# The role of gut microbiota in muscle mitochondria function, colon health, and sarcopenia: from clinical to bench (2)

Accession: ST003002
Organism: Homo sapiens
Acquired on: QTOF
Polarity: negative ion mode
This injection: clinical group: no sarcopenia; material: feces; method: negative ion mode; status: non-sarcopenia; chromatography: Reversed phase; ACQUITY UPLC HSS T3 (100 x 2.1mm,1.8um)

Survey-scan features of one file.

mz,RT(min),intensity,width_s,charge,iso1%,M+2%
359.124,1.30,1.0e3,4,-,-,-
165.042,1.30,4.4e2,7,-,-,-
172.062,1.30,4.1e2,7,-,-,-
59.015,1.30,3.7e2,11,-,-,-
197.045,1.31,5.8e2,6,-,-,-
282.084,1.31,4.2e2,2,-,-,-
135.031,1.31,3.4e2,7,-,-,-
227.904,1.32,4.3e2,14,-,-,-
241.072,1.33,6.1e2,4,-,-,-
201.124,1.33,5.9e2,7,-,-,-
285.072,1.34,3.7e2,3,-,-,-
242.068,1.34,3.1e2,4,-,-,-
205.072,1.35,3.7e2,7,-,-,-
201.834,1.36,2.9e2,7,-,-,-
119.037,1.37,2.6e2,4,-,-,-
419.028,1.38,3.7e2,7,-,-,-
167.883,1.38,3.3e2,5,-,-,-
210.087,1.38,2.5e2,5,-,-,-
305.086,1.38,2.3e2,2,-,-,-
103.040,1.39,5.6e2,6,-,-,-
197.033,1.39,4.8e2,4,-,-,-
157.863,1.39,3.4e2,6,-,-,-
227.050,1.41,5.0e2,6,-,-,-
209.950,1.41,3.3e2,4,-,-,-
156.067,1.41,3.0e2,4,-,-,-
215.140,1.42,1.0e3,7,-,-,-
201.802,1.42,6.2e2,98,-,-,-
393.893,1.42,3.7e2,16,-,-,-
170.885,1.42,3.7e2,9,-,-,-
216.910,1.42,3.0e2,5,-,-,-
223.845,1.43,5.0e2,16,-,-,-
129.056,1.43,4.0e2,23,-,-,-
251.078,1.44,4.8e2,6,-,-,-
115.041,1.44,3.4e2,12,-,-,-
114.056,1.45,7.1e2,5,-,-,-
184.885,1.45,3.0e2,10,-,-,-
125.036,1.45,6.5e2,4,-,-,-
279.015,1.45,4.6e2,5,-,-,-
323.901,1.46,4.3e2,4,-,-,-
135.031,1.46,3.8e2,4,-,-,-
